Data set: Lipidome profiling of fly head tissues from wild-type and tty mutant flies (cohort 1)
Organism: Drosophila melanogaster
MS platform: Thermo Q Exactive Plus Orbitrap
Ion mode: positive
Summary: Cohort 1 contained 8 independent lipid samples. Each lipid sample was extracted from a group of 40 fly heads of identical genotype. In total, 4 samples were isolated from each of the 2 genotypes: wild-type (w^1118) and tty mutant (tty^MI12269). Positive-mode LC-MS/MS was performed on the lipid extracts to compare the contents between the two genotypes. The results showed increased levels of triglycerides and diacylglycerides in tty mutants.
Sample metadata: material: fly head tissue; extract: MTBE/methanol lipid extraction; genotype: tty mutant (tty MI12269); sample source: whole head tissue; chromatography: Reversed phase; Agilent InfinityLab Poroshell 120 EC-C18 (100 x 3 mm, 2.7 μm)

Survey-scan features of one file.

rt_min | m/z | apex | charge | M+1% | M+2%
11.43 | 343.320 | 5.1e4 | - | - | -
11.45 | 312.317 | 6.8e4 | - | - | -
11.46 | 402.338 | 4.3e5 | 1 | 26 | -
11.46 | 407.294 | 1.6e5 | 1 | 28 | -
11.46 | 371.101 | 1.1e5 | 1 | 26 | -
11.46 | 302.215 | 7.0e4 | - | - | -
11.46 | 702.515 | 5.4e4 | - | - | -
11.46 | 446.363 | 2.5e5 | 1 | 30 | -
11.46 | 546.508 | 1.3e5 | 1 | 18 | -
11.46 | 366.139 | 5.6e4 | - | - | -
11.46 | 375.289 | 5.3e4 | - | - | -
11.46 | 446.346 | 5.2e4 | - | - | -
11.47 | 437.287 | 2.4e5 | 1 | 31 | -
11.47 | 451.318 | 1.8e5 | - | - | -
11.47 | 401.342 | 1.3e5 | 1 | 28 | 84
11.47 | 355.368 | 1.1e5 | - | - | -
11.47 | 397.271 | 6.7e4 | 1 | 33 | -
11.47 | 433.253 | 4.8e4 | - | - | -
11.47 | 433.282 | 4.7e4 | - | - | -
11.48 | 411.326 | 2.5e5 | 1 | 28 | -
11.48 | 365.314 | 4.6e4 | - | - | -
11.49 | 545.504 | 3.3e5 | - | - | -
11.49 | 342.308 | 1.6e5 | - | - | -
11.49 | 425.305 | 9.9e4 | 1 | 32 | -
11.49 | 339.326 | 9.5e4 | - | - | -
11.49 | 404.373 | 8.2e4 | - | - | -
11.49 | 554.405 | 8.1e4 | 1 | 33 | -
11.49 | 502.410 | 7.9e4 | - | - | -
11.49 | 355.321 | 5.6e4 | - | - | -
11.49 | 595.504 | 5.1e4 | 1 | 44 | -
11.50 | 429.336 | 1.8e5 | - | - | -
11.50 | 311.306 | 1.7e5 | 1 | 19 | -
11.50 | 355.284 | 9.1e4 | - | - | -
11.50 | 434.327 | 5.1e4 | - | - | -
11.51 | 392.373 | 9.7e4 | - | - | -
11.51 | 434.339 | 4.8e4 | - | - | -
11.52 | 460.363 | 1.4e5 | 1 | 29 | -
11.52 | 452.322 | 6.4e4 | - | - | -
11.52 | 474.394 | 6.1e4 | 1 | 34 | -
11.53 | 430.340 | 5.6e4 | - | - | -
11.54 | 377.320 | 5.1e5 | 1 | 32 | -
11.54 | 672.504 | 1.1e5 | - | - | -
11.54 | 369.242 | 9.5e4 | 1 | 24 | -
11.54 | 538.145 | 6.8e4 | - | - | -
11.54 | 386.326 | 6.7e4 | - | - | -
11.55 | 313.180 | 1.2e5 | - | - | -
11.57 | 327.174 | 6.6e4 | - | - | -
11.58 | 856.505 | 1.2e5 | - | - | -
11.59 | 327.227 | 3.4e5 | 1 | 19 | -
11.59 | 554.342 | 6.4e4 | - | - | -
11.59 | 827.469 | 6.0e4 | 1 | 57 | -
11.60 | 351.287 | 3.8e5 | 1 | 22 | -
11.60 | 877.484 | 3.2e5 | 1 | 52 | 15
11.60 | 822.513 | 1.3e5 | 1 | 42 | -
11.60 | 545.456 | 8.1e4 | - | - | -
11.60 | 899.466 | 7.7e4 | 1 | 57 | -
11.60 | 331.321 | 6.9e4 | - | - | -
11.60 | 386.363 | 6.3e4 | - | - | -
11.61 | 595.472 | 3.2e5 | 1 | 42 | 11
11.61 | 342.337 | 9.8e4 | - | - | -
11.62 | 356.279 | 5.1e5 | - | - | -
11.62 | 855.502 | 2.5e5 | - | - | -
11.62 | 648.460 | 1.1e5 | 1 | 54 | -
11.63 | 459.416 | 1.3e5 | 1 | 27 | -
11.64 | 315.229 | 3.9e5 | - | - | -
11.65 | 510.452 | 1.9e5 | 1 | 39 | -
11.65 | 375.323 | 9.7e4 | 1 | 30 | -
11.65 | 400.321 | 4.9e4 | - | - | -
11.66 | 320.303 | 1.2e5 | - | - | -
11.66 | 357.300 | 1.1e5 | - | - | -
11.66 | 398.399 | 1.0e5 | 1 | 34 | -
11.66 | 784.493 | 5.1e4 | - | - | -
11.66 | 545.398 | 2.3e5 | - | - | -
11.66 | 730.465 | 2.1e5 | - | - | -
11.66 | 382.387 | 1.9e5 | 1 | 13 | 17
11.66 | 367.368 | 1.3e5 | 1 | 29 | -
11.66 | 607.552 | 1.3e5 | - | - | -
11.66 | 671.645 | 9.4e4 | 1 | 49 | -
11.66 | 316.233 | 8.7e4 | - | - | -
11.66 | 419.373 | 7.1e4 | - | - | -
11.66 | 415.335 | 6.5e4 | - | - | -
11.67 | 312.183 | 9.8e4 | - | - | -
11.67 | 819.440 | 8.5e4 | - | - | -
11.67 | 400.378 | 6.2e4 | - | - | -
11.68 | 799.516 | 1.4e5 | - | - | -
11.68 | 357.283 | 1.1e5 | - | - | -
11.68 | 440.446 | 9.9e4 | - | - | -
11.69 | 731.469 | 1.0e5 | - | - | -
11.69 | 374.282 | 8.5e4 | - | - | -
11.69 | 328.206 | 8.2e4 | 1 | 29 | -
11.69 | 518.358 | 7.8e4 | - | - | -
11.69 | 441.355 | 7.7e4 | - | - | -
11.69 | 846.427 | 5.8e4 | - | - | -
11.69 | 426.430 | 4.8e4 | - | - | -
11.70 | 572.475 | 1.7e5 | - | - | -
11.70 | 414.430 | 1.6e5 | - | - | -
11.70 | 854.487 | 1.6e5 | - | - | -
11.70 | 818.437 | 1.5e5 | - | - | -
11.70 | 351.326 | 1.4e5 | 1 | 26 | -
11.70 | 567.380 | 9.7e4 | - | - | -
